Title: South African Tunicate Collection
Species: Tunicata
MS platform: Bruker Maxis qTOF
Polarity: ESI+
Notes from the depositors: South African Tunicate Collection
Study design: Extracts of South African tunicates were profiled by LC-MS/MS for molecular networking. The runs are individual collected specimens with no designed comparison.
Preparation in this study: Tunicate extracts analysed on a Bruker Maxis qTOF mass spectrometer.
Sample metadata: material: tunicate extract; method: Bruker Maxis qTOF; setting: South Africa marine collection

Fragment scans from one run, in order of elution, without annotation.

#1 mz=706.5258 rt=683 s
[706.522,100]
[340.357,22]
[306.137,15]
[352.140,13]
[702.502,12]
[367.373,12]
[235.099,10]
[334.129,10]
[250.112,10]
[594.393,10]
[324.148,10]
[366.374,9]
[539.392,9]
[278.137,9]
[464.278,9]
[279.085,9]
[436.266,8]
[418.257,8]

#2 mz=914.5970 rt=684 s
[914.595,100]
[855.576,16]
[854.579,14]
[378.192,10]
[354.164,10]
[418.183,10]
[856.583,8]
[400.175,8]
[360.183,7]
[355.894,6]
[372.179,6]
[911.614,6]
[796.562,5]
[798.511,5]
[743.445,4]
[379.192,4]
[400.239,4]
[419.194,4]

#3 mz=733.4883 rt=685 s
[733.487,100]
[279.086,13]
[673.464,10]
[621.362,8]
[561.340,5]
[207.099,5]
[235.096,5]
[674.470,4]
[731.523,4]
[297.098,4]
[730.523,4]
[449.216,3]
[261.077,3]
[280.097,3]
[217.087,3]
[505.282,3]
[622.370,2]
[618.396,2]

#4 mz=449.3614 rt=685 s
[449.360,100]
[149.025,11]
[447.345,8]
[162.864,5]
[127.153,5]
[141.164,4]
[403.382,4]

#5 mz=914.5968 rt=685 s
[914.596,100]
[418.180,27]
[854.572,26]
[354.166,15]
[360.179,14]
[400.169,14]
[855.584,14]
[372.179,13]
[326.176,13]
[856.587,13]
[365.165,9]
[742.449,9]
[802.481,9]
[390.192,9]
[911.647,8]
[884.713,8]
[332.184,7]
[419.200,7]

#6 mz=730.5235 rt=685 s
[279.087,100]
[730.521,97]
[561.337,68]
[673.464,62]
[621.361,45]
[674.466,38]
[297.095,35]
[207.101,30]
[235.097,29]
[353.157,28]
[233.083,27]
[251.095,27]
[449.214,27]
[617.402,26]
[618.401,26]
[217.085,23]
[261.076,22]
[622.371,20]

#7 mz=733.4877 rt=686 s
[733.486,100]
[279.088,24]
[673.466,22]
[561.340,14]
[297.096,10]
[730.521,10]
[207.102,8]
[621.361,7]
[674.468,7]
[731.525,6]
[261.076,6]
[562.344,6]
[235.095,6]
[233.080,5]
[251.090,5]
[280.092,5]
[189.091,4]
[217.087,4]

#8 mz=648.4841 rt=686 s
[648.481,100]
[286.142,42]
[645.477,18]
[378.226,15]
[434.295,13]
[217.118,12]
[646.477,12]
[190.127,12]
[259.149,10]
[350.160,10]
[226.117,10]
[518.341,10]
[342.199,9]
[245.119,9]
[258.145,9]
[287.148,8]
[406.221,8]
[222.048,8]

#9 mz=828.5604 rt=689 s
[828.559,100]
[374.164,14]
[768.539,13]
[334.164,13]
[328.154,12]
[770.549,9]
[769.539,8]
[656.413,7]
[306.170,7]
[716.430,7]
[553.391,6]
[332.151,5]
[260.158,5]
[346.162,5]
[658.430,4]
[771.552,4]
[335.164,4]
[231.110,4]

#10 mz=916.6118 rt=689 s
[916.614,100]
[914.597,57]
[378.191,17]
[360.182,15]
[856.592,11]
[857.592,9]
[332.185,9]
[314.176,8]
[796.556,8]
[376.174,7]
[419.193,7]
[744.459,7]
[418.187,6]
[379.197,6]
[553.389,6]
[683.444,5]
[912.646,5]
[372.176,5]

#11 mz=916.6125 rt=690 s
[916.615,100]
[914.597,50]
[856.601,16]
[321.132,15]
[314.176,14]
[378.191,11]
[854.573,11]
[857.589,10]
[332.190,10]
[797.575,10]
[360.180,9]
[342.162,9]
[400.179,8]
[316.186,8]
[381.153,8]
[912.631,8]
[913.621,6]
[858.599,6]

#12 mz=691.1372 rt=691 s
[691.139,100]
[689.499,25]
[553.390,22]
[577.374,9]
[285.006,8]
[355.063,8]
[313.179,8]
[372.101,8]
[480.298,7]
[554.384,7]
[227.035,7]
[373.099,7]
[226.034,7]
[371.132,7]
[422.343,7]
[301.065,6]
[581.394,6]
[223.062,6]

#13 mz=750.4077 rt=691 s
[709.381,100]
[711.379,76]
[710.386,55]
[747.511,27]
[748.522,25]
[712.383,24]
[747.662,12]
[181.085,11]
[693.345,11]
[695.354,11]
[217.104,11]
[553.385,10]
[713.390,10]
[636.388,10]
[687.476,9]
[711.500,9]
[748.659,8]
[403.248,8]

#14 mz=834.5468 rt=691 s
[831.583,100]
[830.575,91]
[834.545,68]
[295.116,54]
[832.581,45]
[277.109,44]
[770.545,22]
[296.118,17]
[249.113,15]
[335.167,15]
[658.429,13]
[288.162,12]
[774.523,12]
[259.094,11]
[306.172,11]
[203.110,9]
[334.167,9]
[179.099,9]

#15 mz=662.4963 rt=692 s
[662.497,100]
[420.305,27]
[550.370,24]
[553.388,13]
[421.308,11]
[337.164,9]
[438.245,9]
[308.181,8]
[336.174,8]
[659.466,7]
[449.284,7]
[354.183,7]
[225.039,6]
[551.378,6]
[308.215,6]
[439.201,6]
[313.174,5]
[130.158,5]

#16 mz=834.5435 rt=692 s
[831.580,100]
[830.572,53]
[832.576,38]
[834.546,34]
[295.118,31]
[334.167,21]
[277.110,16]
[771.552,15]
[249.111,12]
[288.161,11]
[719.454,10]
[335.171,10]
[773.533,9]
[773.525,8]
[231.104,8]
[661.394,8]
[718.440,8]
[242.157,7]

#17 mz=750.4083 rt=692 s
[709.381,100]
[711.380,76]
[710.386,48]
[712.384,20]
[748.495,15]
[747.508,13]
[747.661,12]
[748.658,10]
[407.338,7]
[251.090,7]
[223.097,7]
[694.352,6]
[269.102,6]
[139.075,5]
[406.335,4]
[713.385,4]
[205.089,4]
[233.090,4]

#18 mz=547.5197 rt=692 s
[210.186,100]
[547.519,52]
[180.097,46]
[227.211,23]
[545.406,23]
[503.829,21]
[211.196,20]
[530.488,17]
[545.348,16]
[531.499,14]
[302.823,13]
[291.232,12]
[545.484,11]
[298.343,10]

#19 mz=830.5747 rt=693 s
[830.574,100]
[828.557,47]
[295.117,28]
[770.552,18]
[334.165,17]
[288.160,10]
[249.109,8]
[277.108,8]
[768.540,8]
[270.151,7]
[771.559,6]
[374.162,6]
[658.424,6]
[316.157,6]
[769.538,5]
[335.167,5]
[296.119,5]
[598.409,4]

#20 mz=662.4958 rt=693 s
[662.495,100]
[420.307,29]
[550.373,24]
[438.248,17]
[551.376,16]
[336.185,12]
[337.173,11]
[660.449,11]
[421.302,9]
[478.303,9]
[659.470,9]
[495.259,8]
[267.011,8]
[487.301,8]
[193.089,8]
[601.439,6]
[554.395,5]
[660.495,5]

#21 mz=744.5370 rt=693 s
[744.537,100]
[742.522,41]
[709.382,14]
[630.396,11]
[632.411,11]
[251.089,8]
[631.409,7]
[520.291,7]
[122.100,6]
[207.134,6]
[474.283,5]
[573.398,5]
[262.140,4]
[575.358,4]
[742.615,4]
[633.419,4]
[684.520,4]
[118.089,4]

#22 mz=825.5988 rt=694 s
[825.588,100]
[770.550,90]
[288.158,81]
[334.163,77]
[352.178,71]
[768.536,70]
[374.157,63]
[769.536,45]
[658.431,44]
[316.154,41]
[718.437,37]
[306.167,37]
[270.149,35]
[656.417,35]
[346.170,33]
[448.237,32]
[546.293,31]
[279.164,30]

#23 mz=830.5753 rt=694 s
[830.574,100]
[828.557,32]
[334.164,24]
[770.554,17]
[771.555,10]
[295.116,10]
[710.532,7]
[352.177,7]
[277.108,7]
[316.157,7]
[288.160,7]
[658.426,7]
[718.448,6]
[598.412,5]
[659.424,5]
[306.171,5]
[769.547,4]
[270.150,4]

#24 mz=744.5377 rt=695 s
[744.535,100]
[742.521,69]
[251.093,29]
[630.397,21]
[632.413,19]
[633.414,12]
[233.080,11]
[631.399,10]
[205.088,10]
[709.379,9]
[269.100,9]
[223.096,9]
[520.285,8]
[688.477,8]
[687.472,8]
[177.090,6]
[576.353,6]
[463.236,6]

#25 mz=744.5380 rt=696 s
[251.092,100]
[744.539,53]
[742.519,43]
[205.087,33]
[687.478,32]
[269.100,27]
[575.357,24]
[635.373,22]
[233.081,15]
[223.096,15]
[252.097,15]
[463.228,13]
[688.492,12]
[632.413,8]
[576.356,7]
[630.399,6]
[207.102,6]
[308.148,6]

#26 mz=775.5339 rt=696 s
[775.534,100]
[663.407,16]
[551.279,12]
[647.451,7]
[645.393,7]
[664.412,6]
[299.093,6]
[421.173,6]
[773.540,6]
[552.288,5]
[279.084,5]
[533.281,4]
[645.434,4]

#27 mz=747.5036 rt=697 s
[747.502,100]
[251.092,52]
[269.103,14]
[687.482,12]
[205.086,11]
[744.538,10]
[575.356,10]
[745.541,8]
[233.081,8]
[252.096,7]
[635.374,6]
[688.486,5]
[223.097,5]
[463.230,4]
[709.378,3]
[308.149,2]
[576.356,2]
[684.519,2]

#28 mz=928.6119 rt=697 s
[928.611,100]
[344.184,22]
[868.580,21]
[372.182,18]
[390.188,15]
[869.598,14]
[870.614,12]
[757.475,10]
[925.668,9]
[354.171,9]
[326.177,7]
[308.168,6]
[327.174,6]
[355.172,5]
[817.484,5]
[391.194,5]
[258.162,5]
[869.504,5]

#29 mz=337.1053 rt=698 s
[337.104,100]
[209.114,8]
[289.205,8]
[256.263,7]
[335.211,6]
[335.131,6]
[335.159,5]

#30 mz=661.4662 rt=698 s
[661.462,100]
[549.342,24]
[269.107,18]
[659.486,17]
[311.305,12]
[659.432,12]
[478.313,12]
[658.506,11]
[225.078,10]
[251.091,9]
[381.240,9]
[658.339,9]
[659.722,9]
[553.348,8]
[153.058,7]
[205.083,7]
[438.218,6]
[249.179,6]

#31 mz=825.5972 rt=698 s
[825.594,100]
[334.161,31]
[288.158,29]
[352.169,29]
[374.175,23]
[486.363,22]
[770.550,21]
[316.152,19]
[286.137,17]
[298.186,17]
[553.399,17]
[572.376,16]
[477.315,15]
[317.222,14]
[662.475,14]
[486.282,13]
[821.586,12]
[238.091,12]

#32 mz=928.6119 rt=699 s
[928.613,100]
[390.191,25]
[868.592,18]
[372.179,11]
[326.175,11]
[869.604,10]
[344.187,8]
[354.173,8]
[391.196,7]
[756.460,7]
[345.188,7]
[925.649,6]
[310.179,5]
[408.200,4]
[926.556,4]
[696.431,4]
[766.471,4]
[373.187,4]

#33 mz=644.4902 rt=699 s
[535.320,100]
[423.197,48]
[213.077,42]
[211.059,38]
[193.048,29]
[644.490,29]
[455.347,18]
[589.439,18]
[361.199,17]
[149.055,17]
[391.281,16]
[475.299,15]
[365.191,15]
[536.337,15]
[587.425,15]
[167.073,14]
[195.067,14]
[392.290,14]

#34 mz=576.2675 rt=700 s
[535.238,100]
[537.238,60]
[536.242,43]
[519.208,32]
[521.206,23]
[520.209,20]
[538.239,15]
[480.168,14]
[331.053,10]
[573.416,8]
[573.333,7]
[479.175,6]
[269.134,6]
[463.156,6]
[574.420,6]
[522.208,6]
[539.235,6]
[457.285,5]

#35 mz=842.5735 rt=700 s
[842.574,100]
[318.166,22]
[346.163,22]
[782.552,20]
[840.625,18]
[300.164,16]
[783.565,13]
[670.421,12]
[722.528,11]
[839.598,10]
[301.167,10]
[328.153,10]
[347.164,9]
[839.613,7]
[254.156,7]
[840.868,6]
[365.175,6]
[558.319,6]

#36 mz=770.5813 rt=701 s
[767.573,100]
[768.069,82]
[663.409,81]
[768.571,78]
[543.451,44]
[477.313,42]
[233.079,39]
[659.360,37]
[719.855,37]
[664.399,36]
[623.410,35]
[325.093,33]
[307.084,33]
[279.081,32]
[381.141,31]
[189.088,30]
[184.081,29]
[645.392,29]

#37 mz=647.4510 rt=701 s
[647.449,100]
[211.061,17]
[475.304,13]
[535.324,10]
[363.178,8]
[587.426,8]
[423.199,7]
[165.055,5]
[193.049,5]
[476.306,4]
[474.291,4]
[207.134,3]
[645.488,3]
[364.181,3]
[183.064,3]
[222.163,3]
[213.071,3]
[589.435,2]

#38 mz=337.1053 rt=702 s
[337.105,100]
[335.178,13]
[129.994,8]
[317.178,7]
[164.145,6]
[293.165,5]

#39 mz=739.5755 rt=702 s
[308.150,100]
[575.428,51]
[632.410,39]
[684.512,35]
[306.135,33]
[520.291,32]
[682.503,31]
[460.269,30]
[630.399,29]
[737.494,29]
[290.135,28]
[309.154,28]
[553.372,27]
[572.396,25]
[272.132,25]
[205.088,24]
[631.407,24]
[683.498,22]

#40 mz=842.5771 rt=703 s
[842.577,100]
[346.165,20]
[782.553,13]
[670.426,8]
[318.170,8]
[364.175,8]
[300.158,5]
[328.154,5]
[840.617,4]
[783.560,4]
[347.168,4]
[730.456,4]
[282.149,3]
[272.164,3]
[610.402,2]
[784.564,2]
[254.154,2]
[291.160,2]

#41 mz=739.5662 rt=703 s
[739.562,100]
[308.148,58]
[575.426,56]
[684.518,50]
[251.095,47]
[632.415,42]
[262.143,34]
[572.388,31]
[630.408,29]
[576.433,28]
[290.137,27]
[458.252,22]
[234.151,21]
[570.384,20]
[685.518,19]
[216.134,19]
[460.266,19]
[306.137,17]

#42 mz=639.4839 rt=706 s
[225.077,100]
[355.209,27]
[207.066,26]
[179.071,26]
[467.337,21]
[226.078,21]
[189.053,16]
[243.087,15]
[151.077,13]
[264.120,13]
[356.210,13]
[161.058,12]
[133.063,11]
[282.131,11]
[197.081,10]
[180.078,8]
[337.202,7]
[338.210,6]

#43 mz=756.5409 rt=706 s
[756.537,100]
[320.148,31]
[584.391,21]
[696.515,15]
[644.411,11]
[302.137,10]
[274.143,10]
[321.149,9]
[317.173,8]
[472.270,7]
[645.422,7]
[697.516,7]
[256.132,6]
[292.150,5]
[712.390,5]
[585.387,5]
[122.097,4]
[711.368,4]

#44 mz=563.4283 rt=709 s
[563.429,100]
[561.400,23]
[560.518,12]
[451.308,10]
[560.450,6]
[339.175,6]
[180.100,6]
[355.084,6]
[282.282,5]
[561.331,4]
[561.841,4]

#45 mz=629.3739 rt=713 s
[629.374,100]
[626.621,5]

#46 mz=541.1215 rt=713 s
[541.121,100]
[301.055,13]
[302.075,9]
[417.039,8]
[299.071,7]
[282.056,7]
[300.063,7]
[539.162,7]
[505.107,6]
[245.080,5]
[283.287,5]
[183.061,5]
[241.083,5]
[538.494,5]
[521.138,4]
[225.034,4]
[328.961,3]
[539.349,3]

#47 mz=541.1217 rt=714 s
[541.121,100]
[281.048,10]
[149.049,9]
[538.539,8]
[505.114,7]
[232.127,7]
[276.211,7]
[383.090,6]
[301.062,4]

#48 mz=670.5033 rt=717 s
[670.503,100]
[558.377,36]
[446.253,20]
[559.381,14]
[334.125,6]
[447.259,6]
[428.242,5]
[316.112,5]
[560.381,3]
[448.265,2]
[513.260,1]
[558.243,1]
[193.117,1]
[335.133,1]
[203.073,1]
[278.129,1]
[336.132,1]
[239.092,1]

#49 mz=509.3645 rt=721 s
[509.363,100]
[245.062,6]
[507.337,6]
[135.107,5]
[265.179,3]

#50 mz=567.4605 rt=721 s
[567.461,100]
[181.050,38]
[199.060,37]
[311.183,13]
[153.056,9]
[110.068,8]
[310.303,8]
[200.064,7]
[109.065,7]
[423.313,7]
[403.336,7]
[307.179,7]
[463.039,6]
[553.455,5]
[282.274,5]
[137.057,4]
[228.212,4]

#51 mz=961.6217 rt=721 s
[961.623,100]
[958.658,64]
[959.661,50]
[349.128,23]
[303.123,19]
[901.611,19]
[849.501,13]
[285.112,13]
[406.190,12]
[899.646,11]
[898.637,11]
[841.574,10]
[377.195,10]
[405.183,9]
[370.163,9]
[729.443,7]
[267.108,7]
[331.120,7]

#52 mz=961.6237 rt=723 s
[961.623,100]
[958.658,59]
[959.662,44]
[349.127,32]
[367.136,22]
[331.120,18]
[321.132,15]
[406.191,13]
[957.654,12]
[898.626,11]
[314.169,9]
[899.646,8]
[901.598,8]
[388.173,8]
[902.602,7]
[531.285,7]
[275.126,6]
[729.459,6]

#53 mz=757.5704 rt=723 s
[757.568,100]
[645.439,21]
[432.240,18]
[431.252,15]
[516.382,14]
[285.018,8]
[300.068,8]
[584.381,7]
[371.106,6]
[320.139,6]
[355.069,6]
[308.113,6]
[515.392,6]
[299.060,6]
[398.120,6]
[458.339,6]
[376.249,6]
[432.312,6]

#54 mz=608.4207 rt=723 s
[608.420,100]
[606.427,12]
[605.419,12]
[606.356,5]
[605.492,4]

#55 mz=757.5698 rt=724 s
[757.568,100]
[515.379,16]
[371.097,13]
[645.443,12]
[646.444,11]
[355.071,10]
[431.251,9]
[299.059,9]
[223.065,8]
[432.234,8]
[225.043,7]
[372.104,7]
[533.318,7]
[281.058,7]
[692.510,6]
[267.005,6]
[516.380,6]
[282.057,6]

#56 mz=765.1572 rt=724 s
[765.156,100]
[371.100,10]
[299.065,10]
[355.073,8]
[358.062,8]
[225.056,8]
[285.011,8]
[356.069,7]
[300.060,7]
[286.006,6]
[182.189,6]
[342.022,6]
[373.100,6]
[763.186,6]
[762.690,6]
[762.536,5]
[761.193,5]
[224.064,5]

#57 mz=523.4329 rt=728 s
[523.433,100]
[340.154,7]
[270.311,6]

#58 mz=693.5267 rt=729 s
[693.528,100]
[411.269,11]
[691.461,9]
[519.365,8]
[606.961,6]
[679.392,5]
[397.256,5]
[690.510,5]
[689.538,4]
[129.990,4]

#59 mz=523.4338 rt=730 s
[523.433,100]
[501.843,7]
[521.395,5]

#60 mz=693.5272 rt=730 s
[693.526,100]
[411.277,7]
[353.234,6]
[690.541,5]
[689.524,5]
[683.352,4]
[605.440,3]
[691.504,3]
[689.488,3]
